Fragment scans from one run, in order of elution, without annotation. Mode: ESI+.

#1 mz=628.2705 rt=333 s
<pre>
457.1911 = 485
529.2187 = 460
530.2881 = 10000
531.2891 = 4819
532.2955 = 1169
533.2972 = 491
548.3085 = 560
551.1771 = 429
573.1921 = 522
625.0461 = 983
</pre>

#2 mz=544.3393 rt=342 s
<pre>
159.1175 = 1497
199.1477 = 2000
213.1651 = 1755
227.1425 = 3008
236.0923 = 3950
319.2422 = 3040
337.2534 = 7051
338.2577 = 1997
490.2947 = 10000
491.2982 = 3450
</pre>

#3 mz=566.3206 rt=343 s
<pre>
118.0012 = 1145
414.2705 = 898
490.2890 = 1445
491.2924 = 950
530.2860 = 1040
548.2996 = 10000
549.3041 = 4359
550.3052 = 1119
564.2549 = 923
564.2988 = 1106
</pre>

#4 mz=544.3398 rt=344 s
<pre>
159.1179 = 1875
213.1640 = 2944
227.1434 = 3047
227.1814 = 2075
236.0925 = 3989
319.2419 = 3525
337.2528 = 9902
338.2563 = 2385
490.2940 = 10000
491.2973 = 3428
</pre>

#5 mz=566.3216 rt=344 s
<pre>
458.5266 = 1082
489.5375 = 1281
514.2769 = 965
530.2998 = 1215
548.2976 = 10000
549.2930 = 2330
550.3156 = 1099
</pre>

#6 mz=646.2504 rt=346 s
<pre>
530.2540 = 6245
548.2687 = 10000
566.2794 = 7346
567.2838 = 4244
584.2972 = 4122
585.2893 = 2450
628.2184 = 9918
629.2170 = 4573
630.2411 = 3021
644.0024 = 4737
</pre>

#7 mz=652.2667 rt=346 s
<pre>
142.9382 = 1323
321.2615 = 408
532.3035 = 10000
533.3086 = 3162
534.3120 = 958
554.2842 = 2800
555.2846 = 1440
556.2939 = 778
572.2935 = 3376
573.2931 = 566
</pre>

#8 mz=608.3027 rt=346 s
<pre>
147.1158 = 728
201.1636 = 659
215.1801 = 947
229.1606 = 661
236.0922 = 1215
321.2569 = 1531
339.2691 = 3840
340.2719 = 1043
492.3109 = 10000
493.3141 = 5029
</pre>

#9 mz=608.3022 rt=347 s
<pre>
135.1174 = 643
215.1801 = 1110
236.0942 = 733
321.2594 = 823
339.2684 = 2878
340.2704 = 759
382.2013 = 671
492.3105 = 10000
493.3148 = 3438
494.3174 = 724
</pre>

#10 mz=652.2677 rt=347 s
<pre>
142.9397 = 1475
532.3035 = 10000
533.3077 = 3591
534.3168 = 674
536.2761 = 421
554.2795 = 2407
555.2844 = 790
572.2960 = 2910
573.3032 = 1109
602.2974 = 481
</pre>

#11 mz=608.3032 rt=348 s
<pre>
135.1176 = 859
149.1330 = 837
201.1642 = 1162
215.1799 = 1001
236.0935 = 1455
321.2562 = 1439
339.2696 = 2998
340.2738 = 647
492.3099 = 10000
493.3163 = 3047
</pre>

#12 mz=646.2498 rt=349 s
<pre>
530.2595 = 5382
531.2626 = 3015
548.2691 = 8061
549.2756 = 3776
566.2784 = 7412
584.2884 = 4227
585.3029 = 3185
628.2223 = 10000
629.2247 = 3606
644.0099 = 8339
</pre>

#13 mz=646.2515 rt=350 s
<pre>
99.9866 = 3186
530.2571 = 7122
548.2764 = 4426
566.2809 = 10000
584.2906 = 9250
585.2823 = 4514
628.2078 = 3274
628.2447 = 3363
629.2295 = 3983
644.0027 = 8581
</pre>

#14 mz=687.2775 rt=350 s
<pre>
548.2687 = 725
566.2761 = 326
567.2805 = 533
584.2806 = 595
628.2360 = 380
646.2350 = 10000
647.2360 = 3008
648.2409 = 1205
664.2466 = 3281
665.2533 = 1450
</pre>

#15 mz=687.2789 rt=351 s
<pre>
566.2651 = 515
584.2861 = 1692
628.2269 = 703
646.2358 = 10000
647.2389 = 4094
648.2322 = 1432
649.2463 = 609
664.2440 = 3064
665.2548 = 963
666.2398 = 703
</pre>

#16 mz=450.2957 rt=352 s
<pre>
136.0397 = 356
148.0401 = 274
232.1341 = 10000
233.1379 = 1429
250.1447 = 9116
251.1469 = 1481
252.1561 = 243
</pre>

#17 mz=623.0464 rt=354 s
<pre>
393.9694 = 2315
413.9783 = 1187
415.9724 = 1213
455.9877 = 2221
475.9915 = 1474
477.9905 = 4848
540.0067 = 10000
541.0108 = 1438
558.0154 = 3132
559.0205 = 715
</pre>

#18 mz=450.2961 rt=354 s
<pre>
148.0379 = 211
232.1344 = 9087
233.1364 = 1813
250.1452 = 10000
251.1495 = 1790
252.1506 = 285
</pre>

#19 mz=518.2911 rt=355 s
<pre>
395.2258 = 1470
413.2384 = 7163
414.2422 = 1279
431.2490 = 7183
432.2517 = 2305
447.2407 = 1323
449.2589 = 10000
450.2666 = 1406
467.2663 = 5410
468.2712 = 2382
</pre>

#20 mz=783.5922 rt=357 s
<pre>
309.2589 = 3374
310.2627 = 693
337.2542 = 1245
338.2558 = 508
355.2639 = 5474
356.2698 = 1610
373.2744 = 10000
374.2777 = 2515
391.2853 = 5659
392.2882 = 1229
</pre>

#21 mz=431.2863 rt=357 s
<pre>
309.2649 = 2661
355.2630 = 5132
356.2706 = 2269
392.2457 = 3584
392.7454 = 3787
401.2548 = 3208
401.7534 = 1971
411.2218 = 9028
412.2289 = 2316
429.2309 = 10000
</pre>

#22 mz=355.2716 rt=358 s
<pre>
107.0861 = 2131
109.1011 = 1962
145.1022 = 10000
147.1179 = 2000
149.1340 = 2852
185.1325 = 2117
199.1463 = 3279
201.1639 = 1768
213.1635 = 2279
309.2598 = 5161
</pre>

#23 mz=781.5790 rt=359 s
<pre>
309.2587 = 3474
310.2625 = 816
337.2526 = 1550
355.2637 = 5352
356.2658 = 1372
373.2735 = 10000
374.2777 = 3142
375.2819 = 485
391.2849 = 7061
392.2883 = 2065
</pre>

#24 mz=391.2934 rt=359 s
<pre>
107.0862 = 3188
145.1018 = 10000
147.1174 = 2659
149.1329 = 3953
199.1493 = 4390
201.1648 = 3245
213.1650 = 2744
215.1793 = 3154
309.2591 = 9614
355.2637 = 3557
</pre>

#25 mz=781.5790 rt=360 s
<pre>
309.2601 = 4568
337.2542 = 1322
338.2539 = 690
355.2622 = 7578
356.2646 = 2690
357.2632 = 620
373.2729 = 10000
374.2743 = 2255
391.2872 = 4731
392.2910 = 2517
</pre>

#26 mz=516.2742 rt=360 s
<pre>
206.9273 = 580
411.2209 = 999
429.2320 = 4844
430.2292 = 974
431.2397 = 805
447.2405 = 4543
448.2476 = 1792
449.2409 = 549
465.2547 = 10000
466.2557 = 2703
</pre>

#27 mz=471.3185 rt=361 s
<pre>
165.0934 = 2158
185.0098 = 1853
399.9482 = 1732
413.2620 = 5016
429.2314 = 2584
429.7324 = 1763
435.2452 = 10000
447.2418 = 5016
</pre>

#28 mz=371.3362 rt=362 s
<pre>
58.9632 = 612
95.0864 = 410
109.1028 = 605
145.0990 = 492
255.2136 = 366
268.2649 = 10000
269.2642 = 1639
289.9514 = 366
</pre>

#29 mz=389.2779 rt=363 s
<pre>
105.0697 = 1545
107.0866 = 1633
133.1011 = 2124
145.1019 = 4238
147.1174 = 10000
159.1170 = 1931
161.1330 = 1991
199.1490 = 2330
213.1648 = 2257
325.2526 = 4968
</pre>

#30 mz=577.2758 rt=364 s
<pre>
163.1494 = 832
397.2419 = 3306
415.2518 = 5977
416.2520 = 955
433.2650 = 2306
451.2749 = 838
495.2085 = 8447
496.2137 = 2406
513.2202 = 10000
514.2226 = 2698
</pre>

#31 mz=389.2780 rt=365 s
<pre>
107.0852 = 2142
119.0850 = 2544
145.1011 = 5176
147.1175 = 10000
159.1186 = 2086
161.1319 = 1813
197.1339 = 2422
199.1489 = 3066
213.1635 = 2368
325.2525 = 6509
</pre>

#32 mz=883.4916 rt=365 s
<pre>
411.2525 = 591
525.1819 = 4998
526.1914 = 1838
527.1835 = 692
543.1885 = 10000
544.1943 = 1896
545.1903 = 981
</pre>

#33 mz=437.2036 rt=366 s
<pre>
105.0717 = 10000
</pre>

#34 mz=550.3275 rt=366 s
<pre>
433.2278 = 229
493.3264 = 321
514.3069 = 210
515.3009 = 485
532.3046 = 10000
533.2517 = 308
533.3073 = 3774
534.3026 = 485
548.2964 = 1064
</pre>

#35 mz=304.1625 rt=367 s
<pre>
95.0885 = 439
106.0862 = 817
119.0853 = 462
121.1045 = 450
161.1319 = 625
179.9972 = 434
210.0098 = 456
275.1397 = 648
284.2969 = 1487
302.3053 = 10000
</pre>

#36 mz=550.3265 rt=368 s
<pre>
161.1337 = 278
189.1259 = 255
492.3089 = 322
514.2891 = 729
515.2974 = 460
531.2599 = 302
532.3038 = 10000
533.3088 = 3991
534.3123 = 545
548.2983 = 726
</pre>

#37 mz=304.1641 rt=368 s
<pre>
106.0874 = 418
109.1055 = 358
119.0856 = 367
120.0910 = 418
149.1317 = 328
222.9048 = 332
266.1405 = 315
284.2954 = 1294
285.2976 = 518
302.3062 = 10000
</pre>

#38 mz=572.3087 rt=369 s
<pre>
166.9184 = 4650
438.1987 = 6975
502.9890 = 4420
528.3153 = 10000
529.3087 = 7520
531.2308 = 4575
553.2081 = 5890
555.2945 = 6975
</pre>

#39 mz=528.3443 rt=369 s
<pre>
135.1176 = 3262
147.1173 = 3562
161.1338 = 3225
215.1800 = 3083
218.0824 = 2905
236.0924 = 7095
321.2588 = 3525
339.2686 = 7358
492.3107 = 10000
493.3122 = 2969
</pre>

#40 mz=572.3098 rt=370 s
<pre>
187.1543 = 5037
415.2671 = 5250
490.2282 = 4042
528.3108 = 10000
529.3051 = 6171
548.2501 = 4750
554.3058 = 5250
556.2902 = 5815
</pre>

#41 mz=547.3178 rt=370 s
<pre>
136.9216 = 941
450.8590 = 880
492.3152 = 4224
511.2832 = 1135
514.2912 = 777
520.2936 = 1176
520.7953 = 920
530.2502 = 1053
532.3029 = 10000
533.3087 = 2537
</pre>

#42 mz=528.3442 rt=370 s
<pre>
135.1169 = 3030
147.1175 = 3115
215.1812 = 4475
229.1598 = 3269
236.0930 = 5449
309.2588 = 2715
321.2584 = 3716
339.2673 = 6318
492.3098 = 10000
493.3154 = 3647
</pre>

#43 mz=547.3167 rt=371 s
<pre>
493.3203 = 3357
494.0146 = 3503
500.9343 = 2080
520.2892 = 2372
528.7801 = 2737
529.3043 = 2590
531.3145 = 2300
532.3054 = 10000
533.4365 = 2080
</pre>

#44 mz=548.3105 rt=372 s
<pre>
220.9254 = 1633
234.1987 = 1684
510.0931 = 1836
512.2890 = 4337
513.2844 = 1964
528.0953 = 2473
530.2900 = 10000
531.2929 = 2551
532.3039 = 8621
533.3036 = 3723
</pre>

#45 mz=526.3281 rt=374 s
<pre>
145.1010 = 2910
147.1169 = 1414
149.1325 = 1808
199.1505 = 2054
201.1646 = 1571
213.1640 = 1355
309.2578 = 10000
310.2609 = 3284
337.2541 = 2776
355.2642 = 4050
</pre>

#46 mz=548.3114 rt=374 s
<pre>
411.0750 = 2404
431.9703 = 2480
438.4607 = 2671
511.1075 = 2365
512.2886 = 3586
530.2906 = 10000
532.3050 = 2365
</pre>

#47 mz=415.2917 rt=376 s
<pre>
105.0736 = 2968
107.0858 = 3188
119.0855 = 3472
135.1181 = 5936
161.1328 = 2990
175.1510 = 4266
357.2788 = 10000
358.2823 = 4880
395.2274 = 6376
413.2355 = 8223
</pre>

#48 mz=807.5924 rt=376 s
<pre>
357.2819 = 507
415.2822 = 10000
416.2855 = 2808
417.2889 = 333
433.2939 = 1611
434.2973 = 426
608.4222 = 292
608.9224 = 259
</pre>

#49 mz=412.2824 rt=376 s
<pre>
135.1187 = 803
161.1316 = 828
163.1498 = 671
247.1720 = 750
261.1876 = 657
275.1984 = 936
339.2686 = 811
357.2796 = 10000
358.2833 = 3323
395.2288 = 696
</pre>

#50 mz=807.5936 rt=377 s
<pre>
357.2799 = 521
415.2822 = 10000
416.2849 = 2607
417.2888 = 400
433.2925 = 1556
434.2947 = 429
</pre>

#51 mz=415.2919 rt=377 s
<pre>
105.0720 = 3453
107.0865 = 3782
121.1025 = 3397
148.1217 = 3377
161.1317 = 3782
215.1811 = 4222
357.2811 = 10000
395.2282 = 4222
396.2269 = 7177
413.2404 = 8729
</pre>

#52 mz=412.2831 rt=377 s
<pre>
135.1168 = 904
195.1375 = 1122
215.1802 = 1340
247.1710 = 1382
261.1847 = 807
357.2798 = 10000
358.2851 = 2861
359.2813 = 900
395.2296 = 1075
397.3087 = 988
</pre>

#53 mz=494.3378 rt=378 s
<pre>
95.0872 = 4409
121.1018 = 4221
135.1182 = 6711
136.0397 = 10000
159.1181 = 3923
163.1497 = 4039
177.1266 = 7041
236.0898 = 6351
323.2745 = 6394
341.2846 = 5723
</pre>

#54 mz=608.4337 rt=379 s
<pre>
339.2688 = 693
357.2787 = 10000
358.2830 = 1615
403.2663 = 545
412.7780 = 807
421.2780 = 1060
431.2491 = 619
467.2681 = 609
495.3258 = 609
599.4192 = 589
</pre>

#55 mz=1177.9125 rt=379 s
<pre>
357.2782 = 9014
358.2859 = 2080
375.2879 = 5537
376.2965 = 1810
393.2967 = 825
512.3428 = 1025
767.5782 = 1017
785.5923 = 10000
786.5985 = 6284
787.6085 = 655
</pre>

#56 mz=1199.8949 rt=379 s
<pre>
357.2799 = 448
413.2619 = 869
415.2816 = 7822
416.2832 = 1465
417.2835 = 428
433.2898 = 1451
516.3000 = 522
807.5743 = 10000
808.5749 = 6797
809.5701 = 1703
</pre>

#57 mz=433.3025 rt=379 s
<pre>
109.1013 = 1123
133.1014 = 1129
161.1295 = 888
175.1507 = 996
357.2781 = 4988
358.2823 = 1536
395.2241 = 3948
413.2378 = 4607
414.2368 = 1396
431.2476 = 10000
</pre>

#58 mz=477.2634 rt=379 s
<pre>
306.2770 = 2913
395.2209 = 2146
413.2348 = 5625
431.2472 = 10000
432.2436 = 1826
447.2414 = 1818
449.2572 = 7598
450.2647 = 2156
467.2636 = 3352
474.3271 = 1973
</pre>

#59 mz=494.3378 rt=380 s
<pre>
121.1015 = 4743
135.1169 = 4613
136.0400 = 10000
154.0510 = 3714
163.1477 = 5275
177.1275 = 6044
189.1651 = 3779
236.0926 = 4329
323.2741 = 4953
341.2851 = 4145
</pre>

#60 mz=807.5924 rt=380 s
<pre>
413.1884 = 203
413.2664 = 10000
414.2723 = 3066
415.2810 = 4138
416.2867 = 799
433.2931 = 486
740.6417 = 224
</pre>

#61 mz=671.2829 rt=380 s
<pre>
175.1474 = 446
550.2904 = 964
568.2932 = 441
630.2420 = 4302
631.2456 = 1605
632.2506 = 687
648.2538 = 10000
649.2563 = 3616
650.2521 = 1775
666.2618 = 1016
</pre>

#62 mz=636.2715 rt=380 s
<pre>
142.9388 = 10000
144.9310 = 610
160.9490 = 1140
317.1496 = 578
516.3077 = 3323
518.3087 = 674
538.2880 = 2191
556.2958 = 1309
557.3040 = 1035
565.2040 = 706
</pre>

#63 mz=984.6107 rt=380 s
<pre>
494.3263 = 10000
495.3285 = 4619
496.3295 = 596
512.3347 = 2491
513.3391 = 1027
869.8145 = 484
906.1286 = 391
</pre>

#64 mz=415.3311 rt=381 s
<pre>
107.0860 = 1649
119.0870 = 2362
145.1022 = 3169
159.1178 = 2284
199.1512 = 1178
213.1636 = 2013
227.1817 = 2028
397.3115 = 5220
398.3117 = 2041
413.2671 = 10000
</pre>

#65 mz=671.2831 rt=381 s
<pre>
532.2761 = 578
568.2916 = 460
630.2435 = 2751
631.2505 = 942
632.2351 = 359
648.2559 = 10000
649.2567 = 3906
650.2563 = 1696
666.2623 = 1271
667.2676 = 385
</pre>

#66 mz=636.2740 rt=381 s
<pre>
142.9392 = 10000
357.2779 = 504
429.2334 = 533
487.7493 = 540
516.3093 = 3262
517.3176 = 1335
538.2935 = 2986
539.2823 = 540
556.3016 = 1854
636.2710 = 664
</pre>

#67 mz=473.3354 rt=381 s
<pre>
80.9483 = 1542
413.2711 = 1604
429.2301 = 5297
430.2372 = 1667
435.2447 = 4611
436.2560 = 1013
447.2420 = 10000
448.2429 = 1604
450.2548 = 1247
465.2508 = 2290
</pre>

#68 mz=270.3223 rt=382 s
<pre>
84.9594 = 770
102.1289 = 1571
156.0524 = 648
184.2065 = 1440
186.2220 = 10000
187.2257 = 1571
201.0491 = 737
</pre>

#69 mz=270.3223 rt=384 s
<pre>
100.1103 = 663
102.1285 = 1655
158.9269 = 355
184.2054 = 874
185.9088 = 298
186.2222 = 10000
187.2267 = 982
</pre>

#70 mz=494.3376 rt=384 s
<pre>
109.1007 = 3155
119.0864 = 4493
121.1017 = 3584
135.1176 = 5413
136.0410 = 10000
149.1338 = 4960
177.1300 = 5013
191.1443 = 2942
236.0936 = 3490
341.2862 = 4771
</pre>

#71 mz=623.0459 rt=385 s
<pre>
331.9570 = 812
393.9694 = 1691
413.9767 = 1257
415.9742 = 1396
455.9882 = 1859
475.9934 = 1887
477.9908 = 4423
540.0065 = 10000
541.0086 = 1228
558.0176 = 3170
</pre>

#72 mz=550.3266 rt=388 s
<pre>
339.2686 = 685
397.2741 = 579
492.3100 = 2060
493.3148 = 1112
514.2892 = 492
522.2855 = 547
530.2583 = 727
532.3051 = 10000
533.3064 = 3993
548.2688 = 2087
</pre>

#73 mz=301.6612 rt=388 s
<pre>
83.0861 = 5249
95.0863 = 6172
107.0847 = 6729
109.1006 = 10000
119.0865 = 6387
135.1176 = 4907
147.1178 = 9570
149.1304 = 5586
266.1322 = 7686
275.1373 = 8643
</pre>

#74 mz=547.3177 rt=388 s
<pre>
339.2701 = 1190
492.3118 = 10000
493.3140 = 3057
520.2903 = 2793
520.7905 = 2208
529.2947 = 2180
529.7972 = 1714
532.3038 = 3032
538.2988 = 1554
538.8006 = 907
</pre>

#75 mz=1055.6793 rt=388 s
<pre>
492.3115 = 5190
493.3145 = 1665
494.3185 = 309
510.3222 = 5474
511.3255 = 1840
512.3265 = 325
528.3320 = 10000
529.3349 = 3315
530.3383 = 717
</pre>

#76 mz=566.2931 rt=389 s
<pre>
492.3110 = 5364
533.2646 = 8730
541.2729 = 5275
541.7769 = 10000
548.2700 = 8184
550.2762 = 5275
560.2767 = 5275
</pre>

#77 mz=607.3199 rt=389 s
<pre>
522.2880 = 452
548.2673 = 2122
549.2828 = 581
566.2819 = 5562
567.2797 = 1923
568.2791 = 566
584.2903 = 10000
585.2943 = 3989
602.3015 = 3135
603.3069 = 859
</pre>

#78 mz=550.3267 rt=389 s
<pre>
339.2685 = 1210
397.2741 = 534
492.3110 = 2530
493.3130 = 1123
514.2914 = 567
530.2559 = 816
532.3037 = 10000
533.3064 = 4106
534.3099 = 819
548.2704 = 2332
</pre>

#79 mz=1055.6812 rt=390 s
<pre>
492.3120 = 6050
493.3151 = 1877
494.3170 = 369
510.3217 = 5732
511.3254 = 1844
512.3273 = 390
528.3320 = 10000
529.3356 = 3411
530.3370 = 699
</pre>

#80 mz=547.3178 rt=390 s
<pre>
339.2697 = 1550
492.3121 = 10000
493.3163 = 3518
520.2901 = 3396
520.7914 = 2507
529.2951 = 1726
529.7973 = 1760
532.3030 = 2773
538.2999 = 1698
538.8038 = 1267
</pre>

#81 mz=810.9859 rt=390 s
<pre>
492.3117 = 10000
493.3137 = 4126
494.3137 = 726
510.3224 = 7212
511.3285 = 1646
528.3312 = 7837
529.3362 = 2534
530.3408 = 706
547.3043 = 1107
547.8027 = 632
</pre>

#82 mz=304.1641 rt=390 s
<pre>
81.0692 = 5000
95.0869 = 3672
107.0856 = 10000
109.1016 = 7456
121.1022 = 5337
135.1181 = 5337
147.1161 = 4138
161.1337 = 4026
266.1364 = 3940
275.1356 = 6553
</pre>

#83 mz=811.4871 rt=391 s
<pre>
339.2661 = 600
492.3116 = 10000
493.3145 = 2810
510.3237 = 6294
511.3269 = 2194
528.3309 = 7007
529.3360 = 2637
530.3354 = 510
547.3062 = 1208
548.3064 = 412
</pre>

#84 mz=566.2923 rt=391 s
<pre>
492.3101 = 7191
532.2756 = 7752
541.2711 = 8993
542.7654 = 8201
548.2712 = 6518
563.2440 = 8428
563.3248 = 10000
</pre>

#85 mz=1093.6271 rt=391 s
<pre>
492.3077 = 1687
528.3317 = 4155
529.3356 = 2297
550.3268 = 1484
566.2899 = 4688
572.2930 = 5967
829.9352 = 8844
830.4457 = 10000
830.9466 = 6481
831.9523 = 1984
</pre>

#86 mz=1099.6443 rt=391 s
<pre>
550.3176 = 406
567.2802 = 565
570.2750 = 293
572.2971 = 10000
573.2983 = 3743
574.3011 = 965
1079.6187 = 621
1080.6161 = 531
1095.6033 = 779
1096.5963 = 400
</pre>

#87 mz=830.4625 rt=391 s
<pre>
493.3068 = 254
528.3342 = 526
566.2139 = 448
566.2790 = 10000
566.7832 = 6582
567.2829 = 2888
567.7846 = 956
568.2778 = 816
572.3000 = 437
786.2068 = 351
</pre>

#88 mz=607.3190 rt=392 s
<pre>
530.2536 = 407
548.2673 = 1475
549.2737 = 867
566.2784 = 6177
567.2859 = 1543
584.2908 = 10000
585.2894 = 3328
586.3243 = 485
602.3041 = 3120
603.3047 = 593
</pre>

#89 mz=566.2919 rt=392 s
<pre>
133.0895 = 5075
467.3479 = 6514
468.3598 = 5605
529.3167 = 5455
541.2770 = 9624
549.2668 = 6138
557.2744 = 10000
</pre>

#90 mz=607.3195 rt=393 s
<pre>
548.2703 = 1453
565.2612 = 1157
566.2761 = 3933
567.2803 = 870
568.2886 = 930
582.2748 = 1785
584.2894 = 10000
585.2934 = 2563
586.2883 = 718
602.3046 = 2292
</pre>

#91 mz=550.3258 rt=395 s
<pre>
164.9255 = 1216
203.1179 = 1127
532.3029 = 4653
533.3014 = 1216
548.2953 = 10000
548.3525 = 1538
</pre>

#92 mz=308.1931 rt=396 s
<pre>
80.0514 = 941
85.1007 = 827
95.0106 = 359
95.0874 = 767
108.0454 = 5059
109.0508 = 1318
110.0584 = 425
136.0399 = 10000
137.0429 = 905
290.1751 = 1061
</pre>

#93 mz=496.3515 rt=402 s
<pre>
86.0975 = 1248
104.1076 = 3240
125.0011 = 1848
165.0927 = 607
184.0740 = 10000
185.0761 = 539
189.0551 = 389
313.2742 = 587
346.9504 = 389
496.3444 = 1555
</pre>

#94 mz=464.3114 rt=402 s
<pre>
73.9737 = 431
84.9600 = 438
149.0980 = 2322
189.1290 = 2117
232.1337 = 8452
233.1389 = 927
250.1446 = 10000
251.1496 = 1664
252.1490 = 431
318.1696 = 416
</pre>

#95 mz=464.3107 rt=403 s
<pre>
136.9194 = 282
148.0381 = 249
149.0959 = 837
189.1263 = 973
206.9314 = 234
232.1339 = 10000
233.1368 = 1163
250.1440 = 8799
251.1463 = 1288
405.2016 = 274
</pre>

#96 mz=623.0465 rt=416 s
<pre>
331.9558 = 1092
393.9696 = 1598
413.9768 = 1151
415.9738 = 1234
455.9917 = 1605
475.9942 = 1899
477.9885 = 3442
540.0059 = 10000
541.0049 = 1094
558.0154 = 3027
</pre>

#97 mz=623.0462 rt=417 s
<pre>
351.9623 = 823
393.9720 = 2271
413.9778 = 712
415.9737 = 1948
455.9863 = 2014
475.9951 = 1811
477.9912 = 3492
540.0055 = 10000
541.0095 = 1036
558.0202 = 3625
</pre>

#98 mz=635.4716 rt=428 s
<pre>
261.1019 = 496
315.1895 = 489
319.2001 = 703
337.2059 = 7715
338.2091 = 703
355.2164 = 10000
356.2181 = 1600
357.2122 = 455
373.2321 = 663
449.1513 = 442
</pre>

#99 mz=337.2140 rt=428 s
<pre>
110.9775 = 1719
147.0844 = 1470
171.0326 = 2940
225.0810 = 1719
243.0932 = 2738
251.0891 = 1629
261.0977 = 1652
294.8970 = 1832
319.1946 = 10000
320.1971 = 1652
</pre>

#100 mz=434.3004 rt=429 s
<pre>
81.0701 = 1958
109.1013 = 2251
134.0236 = 2382
136.0402 = 10000
152.0348 = 5308
154.0490 = 2373
218.0841 = 1648
232.0975 = 1754
244.0981 = 1901
246.1143 = 1648
</pre>

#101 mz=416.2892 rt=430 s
<pre>
95.0853 = 2500
109.1032 = 2242
119.0862 = 1611
121.1021 = 1741
136.0398 = 10000
152.0339 = 3445
154.0494 = 1726
204.0687 = 1511
246.1163 = 1591
337.2082 = 1719
</pre>

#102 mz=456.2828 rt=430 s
<pre>
107.0863 = 4913
165.0903 = 8323
337.2005 = 4566
344.1526 = 3410
438.2555 = 10000
439.2743 = 4162
</pre>

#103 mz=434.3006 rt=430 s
<pre>
95.0845 = 1157
109.1002 = 1384
133.1027 = 1039
135.1170 = 1216
136.0398 = 10000
152.0344 = 3477
154.0498 = 3621
180.0274 = 1310
204.0654 = 1400
246.1137 = 1361
</pre>

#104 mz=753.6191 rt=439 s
<pre>
149.1317 = 580
163.1498 = 731
195.1374 = 665
209.1542 = 596
323.2732 = 1028
341.2849 = 1794
342.2891 = 627
359.2953 = 10000
360.2980 = 2893
380.1793 = 692
</pre>

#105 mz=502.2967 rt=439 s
<pre>
397.2420 = 2067
398.2422 = 424
399.2611 = 308
415.2513 = 4841
416.2531 = 1064
433.2627 = 6235
434.2673 = 1812
451.2738 = 10000
452.2774 = 2407
453.2817 = 569
</pre>

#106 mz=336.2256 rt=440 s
<pre>
80.0495 = 598
95.0854 = 770
108.0450 = 3154
109.1014 = 517
110.0597 = 1082
136.0395 = 10000
137.0429 = 402
154.0501 = 483
183.1753 = 404
318.2067 = 854
</pre>

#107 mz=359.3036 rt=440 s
<pre>
81.0698 = 3762
93.0707 = 5923
95.0868 = 6221
107.0851 = 8149
109.1012 = 4712
121.1017 = 7119
133.1039 = 4292
135.1173 = 10000
149.1319 = 7925
163.1498 = 3779
</pre>

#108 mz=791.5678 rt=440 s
<pre>
415.2529 = 2661
416.2464 = 357
433.2641 = 4109
434.2663 = 1061
435.2844 = 322
451.2744 = 10000
452.2781 = 2808
453.2817 = 707
733.4592 = 243
750.4582 = 347
</pre>

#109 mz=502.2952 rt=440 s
<pre>
397.2423 = 2856
398.2430 = 515
415.2538 = 6230
416.2552 = 2014
433.2634 = 7295
434.2675 = 1942
435.2701 = 452
451.2732 = 10000
452.2754 = 2788
453.2831 = 787
</pre>

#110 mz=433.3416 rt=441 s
<pre>
121.1012 = 886
145.1009 = 1027
147.1161 = 3154
159.1176 = 1462
161.1317 = 1869
255.2106 = 10000
256.2155 = 2474
273.2217 = 7524
274.2227 = 1869
397.2441 = 1477
</pre>

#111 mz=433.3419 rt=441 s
<pre>
109.1001 = 1248
123.1164 = 874
145.1015 = 992
147.1168 = 1938
161.1345 = 1362
173.1329 = 1154
255.2118 = 10000
256.2159 = 2615
273.2214 = 4512
274.2258 = 1357
</pre>

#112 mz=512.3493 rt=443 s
<pre>
135.1169 = 3440
136.0396 = 2681
149.1329 = 3232
154.0502 = 2424
177.1286 = 3335
236.0928 = 3972
323.2735 = 4500
341.2841 = 5786
494.3275 = 10000
495.3305 = 3506
</pre>

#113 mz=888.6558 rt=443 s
<pre>
341.2833 = 1162
342.2792 = 298
494.3259 = 10000
495.3291 = 3975
496.3248 = 751
512.3380 = 3560
513.3412 = 2905
556.3034 = 374
557.3008 = 281
885.4934 = 348
</pre>

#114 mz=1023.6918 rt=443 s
<pre>
341.2859 = 595
494.3267 = 8462
495.3329 = 1868
496.3312 = 365
512.3370 = 10000
513.3398 = 3750
514.3479 = 468
</pre>

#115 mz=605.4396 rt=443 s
<pre>
197.0156 = 6978
521.2590 = 7211
547.2453 = 7211
548.2458 = 7794
550.2576 = 9891
566.2581 = 10000
568.2889 = 7794
570.2584 = 7211
572.2678 = 7562
586.3049 = 7794
</pre>

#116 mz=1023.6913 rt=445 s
<pre>
341.2823 = 471
494.3275 = 7236
495.3323 = 2896
496.3383 = 595
512.3377 = 10000
513.3406 = 4180
514.3451 = 734
1023.6987 = 244
</pre>

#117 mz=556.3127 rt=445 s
<pre>
133.0856 = 2167
371.2357 = 2771
419.0764 = 2357
512.3162 = 10000
530.3294 = 2643
</pre>

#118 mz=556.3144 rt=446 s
<pre>
90.9766 = 1422
163.1480 = 1989
371.2208 = 1752
478.5200 = 1422
512.3089 = 10000
513.3079 = 3743
553.3235 = 1469
</pre>

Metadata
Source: Homo sapiens
Instrument: maXis
Preparation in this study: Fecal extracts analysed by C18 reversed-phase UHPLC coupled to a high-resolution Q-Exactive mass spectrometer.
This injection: material: feces; clinical group: ulcerative colitis
Project: IBD Severity Part 2 Human Samples
Tags: Human, IBD, Fecal, Serum
MassIVE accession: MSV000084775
